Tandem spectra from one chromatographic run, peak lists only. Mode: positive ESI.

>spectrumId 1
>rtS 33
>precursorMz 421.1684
mz 79.0533 intens 14
mz 177.0452 intens 15
mz 193.0977 intens 13
mz 194.9785 intens 13
mz 224.0647 intens 16
mz 239.0555 intens 13
mz 267.0493 intens 12
mz 305.1640 intens 29
mz 325.2281 intens 13
mz 337.0305 intens 19
mz 363.1631 intens 175
mz 364.1636 intens 36
mz 365.1725 intens 14
mz 421.1681 intens 999

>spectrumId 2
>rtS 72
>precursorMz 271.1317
mz 137.1292 intens 118
mz 149.1366 intens 111
mz 153.0078 intens 100
mz 176.1066 intens 170
mz 192.9822 intens 178
mz 202.0591 intens 181
mz 205.0881 intens 422
mz 207.9737 intens 70
mz 211.0004 intens 144
mz 227.0528 intens 48
mz 238.9144 intens 85
mz 248.0946 intens 122
mz 271.1282 intens 999

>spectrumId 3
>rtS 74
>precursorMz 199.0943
mz 114.9735 intens 102
mz 125.0015 intens 178
mz 126.9598 intens 132
mz 128.9520 intens 358
mz 135.9492 intens 187
mz 151.9607 intens 187
mz 153.9551 intens 337
mz 158.9606 intens 102
mz 174.9762 intens 406
mz 175.0641 intens 120
mz 175.9748 intens 111
mz 176.9703 intens 153
mz 181.0637 intens 156
mz 199.0941 intens 999

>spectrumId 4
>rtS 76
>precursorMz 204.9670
mz 95.0867 intens 999
mz 114.9704 intens 532
mz 118.9416 intens 808
mz 124.0775 intens 680
mz 128.9556 intens 850
mz 144.0817 intens 638
mz 172.0026 intens 255
mz 178.1192 intens 723

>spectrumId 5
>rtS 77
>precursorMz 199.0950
mz 79.0513 intens 53
mz 111.0418 intens 44
mz 114.9707 intens 100
mz 135.9459 intens 43
mz 142.0981 intens 55
mz 146.9608 intens 209
mz 153.1311 intens 59
mz 158.0030 intens 141
mz 158.9632 intens 126
mz 174.9705 intens 65
mz 176.0103 intens 41
mz 176.9703 intens 72
mz 183.1344 intens 44
mz 199.0938 intens 999

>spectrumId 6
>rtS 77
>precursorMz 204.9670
mz 114.9697 intens 655
mz 118.9407 intens 589
mz 130.0636 intens 639
mz 136.9541 intens 541
mz 143.0585 intens 508
mz 145.1007 intens 541
mz 163.0900 intens 770
mz 178.1233 intens 671
mz 179.1124 intens 360
mz 181.9505 intens 999
mz 196.1301 intens 606

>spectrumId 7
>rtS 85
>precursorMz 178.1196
mz 103.0398 intens 999
mz 114.9702 intens 67
mz 116.9726 intens 59
mz 121.0485 intens 599
mz 125.9481 intens 46
mz 128.9472 intens 105
mz 131.9766 intens 119
mz 133.9887 intens 65
mz 135.9295 intens 54
mz 145.0781 intens 122
mz 149.0760 intens 119
mz 150.9797 intens 62
mz 158.9603 intens 208
mz 178.1234 intens 146

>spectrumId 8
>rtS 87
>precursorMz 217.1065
mz 91.9074 intens 55
mz 97.0506 intens 61
mz 140.0517 intens 107
mz 141.9434 intens 48
mz 147.0194 intens 84
mz 152.9378 intens 49
mz 154.9866 intens 46
mz 163.1138 intens 63
mz 169.9507 intens 46
mz 174.1869 intens 67
mz 176.9783 intens 67
mz 190.9525 intens 61
mz 194.9466 intens 63
mz 217.1047 intens 999

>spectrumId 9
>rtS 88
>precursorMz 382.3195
mz 112.1225 intens 58
mz 156.1415 intens 503
mz 183.1481 intens 999
mz 198.0803 intens 43
mz 199.0927 intens 111
mz 233.0689 intens 43
mz 248.1120 intens 48
mz 282.0943 intens 46
mz 287.8660 intens 44
mz 287.9102 intens 46
mz 293.1939 intens 49
mz 312.0501 intens 44
mz 365.2035 intens 49
mz 366.1519 intens 44

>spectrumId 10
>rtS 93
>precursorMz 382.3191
mz 81.0700 intens 45
mz 124.9540 intens 60
mz 156.1368 intens 573
mz 174.8642 intens 48
mz 183.1502 intens 999
mz 184.1555 intens 169
mz 223.9975 intens 52
mz 230.1105 intens 71
mz 257.1176 intens 44
mz 275.0352 intens 45
mz 293.6878 intens 48
mz 331.2140 intens 51
mz 339.2310 intens 107
mz 352.1860 intens 53

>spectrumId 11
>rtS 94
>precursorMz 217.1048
mz 97.0670 intens 105
mz 139.9578 intens 85
mz 149.0240 intens 265
mz 153.9500 intens 108
mz 188.1436 intens 115
mz 190.1000 intens 111
mz 194.9405 intens 105
mz 217.1063 intens 999

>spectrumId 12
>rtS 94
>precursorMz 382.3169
mz 156.1399 intens 664
mz 183.1480 intens 999
mz 184.1477 intens 67
mz 206.1382 intens 53
mz 229.0785 intens 64
mz 237.0162 intens 47
mz 256.0708 intens 47
mz 270.9008 intens 65
mz 275.8521 intens 49
mz 293.1505 intens 56
mz 293.1955 intens 127
mz 331.2168 intens 101
mz 346.9619 intens 46
mz 369.2472 intens 65

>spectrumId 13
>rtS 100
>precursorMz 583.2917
mz 221.1366 intens 26
mz 226.9776 intens 28
mz 256.8522 intens 39
mz 323.8369 intens 31
mz 331.9619 intens 35
mz 348.8646 intens 44
mz 352.9379 intens 26
mz 412.5062 intens 27
mz 479.3691 intens 26
mz 508.3817 intens 26
mz 525.2849 intens 95
mz 525.3547 intens 28
mz 526.2917 intens 68
mz 583.2930 intens 999

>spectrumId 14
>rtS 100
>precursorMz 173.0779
mz 84.9592 intens 130
mz 90.9041 intens 176
mz 97.9908 intens 127
mz 122.0190 intens 123
mz 125.9842 intens 106
mz 131.0123 intens 127
mz 132.0018 intens 130
mz 145.0740 intens 109
mz 149.9408 intens 190
mz 150.0153 intens 281
mz 154.9450 intens 158
mz 156.1319 intens 158
mz 159.0824 intens 176
mz 173.0771 intens 999

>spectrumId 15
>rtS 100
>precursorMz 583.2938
mz 86.0964 intens 23
mz 255.1769 intens 22
mz 346.8723 intens 25
mz 350.3498 intens 20
mz 443.1411 intens 20
mz 443.7781 intens 23
mz 481.2639 intens 20
mz 525.2869 intens 155
mz 526.2870 intens 22
mz 527.2868 intens 25
mz 527.8835 intens 20
mz 555.0737 intens 25
mz 561.7392 intens 21
mz 583.2929 intens 999

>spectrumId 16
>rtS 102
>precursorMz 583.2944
mz 102.0888 intens 24
mz 142.9380 intens 26
mz 208.9176 intens 27
mz 245.1365 intens 26
mz 303.1122 intens 24
mz 388.8320 intens 25
mz 433.1312 intens 29
mz 500.8087 intens 25
mz 511.7365 intens 26
mz 525.2250 intens 35
mz 525.2838 intens 146
mz 526.2943 intens 25
mz 565.6816 intens 23
mz 583.2937 intens 999

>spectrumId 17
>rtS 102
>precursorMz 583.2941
mz 91.0539 intens 18
mz 110.0591 intens 16
mz 112.0120 intens 20
mz 121.0308 intens 17
mz 145.0982 intens 19
mz 207.0702 intens 15
mz 331.0621 intens 17
mz 447.9610 intens 16
mz 491.8286 intens 20
mz 493.0807 intens 16
mz 510.2655 intens 20
mz 525.2910 intens 172
mz 578.2333 intens 18
mz 583.2948 intens 999

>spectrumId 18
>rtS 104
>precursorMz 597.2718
mz 152.9736 intens 26
mz 159.1239 intens 47
mz 253.2316 intens 34
mz 276.0944 intens 26
mz 351.9890 intens 25
mz 382.8154 intens 27
mz 415.2709 intens 25
mz 420.8599 intens 33
mz 448.3575 intens 36
mz 478.4792 intens 34
mz 481.2491 intens 41
mz 539.2769 intens 157
mz 540.2729 intens 87
mz 597.2726 intens 999

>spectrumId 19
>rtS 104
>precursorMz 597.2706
mz 134.1093 intens 32
mz 189.9703 intens 23
mz 209.1031 intens 26
mz 221.8860 intens 24
mz 396.7928 intens 25
mz 475.7291 intens 27
mz 481.2565 intens 38
mz 482.2686 intens 46
mz 528.3331 intens 26
mz 539.2691 intens 283
mz 540.2711 intens 46
mz 552.7941 intens 29
mz 578.6653 intens 25
mz 597.2725 intens 999

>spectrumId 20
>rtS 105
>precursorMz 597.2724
mz 175.0264 intens 32
mz 266.8749 intens 26
mz 321.8560 intens 26
mz 360.2785 intens 32
mz 412.3484 intens 38
mz 420.7095 intens 28
mz 465.8076 intens 28
mz 481.2617 intens 55
mz 494.9908 intens 34
mz 539.2695 intens 349
mz 540.2662 intens 84
mz 546.7264 intens 29
mz 593.9013 intens 34
mz 597.2718 intens 999

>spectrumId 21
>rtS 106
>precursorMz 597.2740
mz 205.1346 intens 39
mz 207.1147 intens 33
mz 237.1237 intens 33
mz 320.8575 intens 42
mz 338.1558 intens 44
mz 409.0409 intens 50
mz 454.3240 intens 42
mz 465.1895 intens 40
mz 471.2644 intens 37
mz 477.2544 intens 45
mz 481.2544 intens 36
mz 539.2694 intens 441
mz 540.2733 intens 104
mz 597.2699 intens 999

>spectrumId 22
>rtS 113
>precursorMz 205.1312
mz 90.9738 intens 43
mz 139.9778 intens 49
mz 153.9544 intens 56
mz 163.9666 intens 24
mz 172.9957 intens 46
mz 178.1202 intens 519
mz 179.1250 intens 43
mz 181.9511 intens 111
mz 186.9595 intens 116
mz 188.0239 intens 41
mz 196.1269 intens 81
mz 201.9805 intens 68
mz 202.0544 intens 65
mz 205.1332 intens 999

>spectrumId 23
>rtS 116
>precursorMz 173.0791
mz 80.9963 intens 82
mz 84.9609 intens 257
mz 88.0751 intens 82
mz 112.9547 intens 87
mz 132.0060 intens 76
mz 138.9969 intens 99
mz 140.9540 intens 105
mz 144.9611 intens 84
mz 149.9387 intens 189
mz 150.0108 intens 82
mz 150.0835 intens 125
mz 151.9298 intens 107
mz 167.9542 intens 110
mz 173.0777 intens 999

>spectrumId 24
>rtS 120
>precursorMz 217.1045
mz 99.0442 intens 60
mz 114.9641 intens 60
mz 126.9848 intens 122
mz 150.9361 intens 72
mz 151.9388 intens 137
mz 173.1199 intens 83
mz 175.9736 intens 65
mz 198.1823 intens 91
mz 212.9690 intens 98
mz 217.1062 intens 999

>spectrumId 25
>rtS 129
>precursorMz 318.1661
mz 89.0586 intens 59
mz 122.0665 intens 72
mz 144.0769 intens 48
mz 152.9526 intens 70
mz 178.9382 intens 52
mz 187.1519 intens 66
mz 207.0552 intens 63
mz 209.0918 intens 56
mz 246.9011 intens 65
mz 248.9039 intens 57
mz 290.0592 intens 66
mz 315.6707 intens 74
mz 316.1557 intens 97
mz 318.1664 intens 999

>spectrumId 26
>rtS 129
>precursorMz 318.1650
mz 124.0776 intens 94
mz 150.0904 intens 89
mz 161.0939 intens 205
mz 167.0739 intens 109
mz 175.0624 intens 89
mz 216.9325 intens 83
mz 227.1437 intens 83
mz 236.0668 intens 81
mz 256.9243 intens 76
mz 264.8978 intens 66
mz 265.9027 intens 114
mz 272.8908 intens 91
mz 313.9334 intens 73
mz 318.1641 intens 999

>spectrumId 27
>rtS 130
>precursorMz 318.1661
mz 120.0460 intens 108
mz 136.0380 intens 138
mz 146.0965 intens 76
mz 157.0889 intens 94
mz 177.1077 intens 114
mz 218.0522 intens 91
mz 220.8297 intens 100
mz 247.8880 intens 108
mz 255.2317 intens 94
mz 269.8846 intens 79
mz 270.8989 intens 91
mz 303.1242 intens 94
mz 316.1644 intens 129
mz 318.1659 intens 999

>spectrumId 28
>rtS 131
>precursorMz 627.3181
mz 191.0210 intens 15
mz 291.0457 intens 29
mz 298.7969 intens 19
mz 301.0910 intens 18
mz 366.3282 intens 16
mz 399.0693 intens 16
mz 478.0296 intens 15
mz 491.1861 intens 15
mz 526.1375 intens 14
mz 558.6350 intens 16
mz 567.2865 intens 15
mz 569.3145 intens 205
mz 570.3177 intens 61
mz 627.3206 intens 999

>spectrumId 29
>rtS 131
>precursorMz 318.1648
mz 80.0541 intens 56
mz 85.1001 intens 70
mz 107.0456 intens 59
mz 130.0674 intens 61
mz 146.1036 intens 88
mz 181.0414 intens 64
mz 198.0870 intens 70
mz 201.0460 intens 59
mz 207.0495 intens 83
mz 255.0812 intens 48
mz 266.9104 intens 62
mz 275.8896 intens 48
mz 293.8591 intens 46
mz 318.1642 intens 999

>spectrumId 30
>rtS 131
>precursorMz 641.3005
mz 238.9220 intens 14
mz 297.0759 intens 15
mz 301.3037 intens 18
mz 342.8746 intens 15
mz 410.1330 intens 19
mz 433.4007 intens 18
mz 437.2592 intens 16
mz 525.2850 intens 15
mz 559.7122 intens 18
mz 579.0349 intens 19
mz 583.2919 intens 181
mz 584.2894 intens 48
mz 585.3040 intens 18
mz 641.2975 intens 999

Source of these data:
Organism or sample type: Homo sapiens
Acquired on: maXis
Sample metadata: extract: 90% ethanol-water; material: feces (swab extract)
Study: AMG Veg 500 09222016
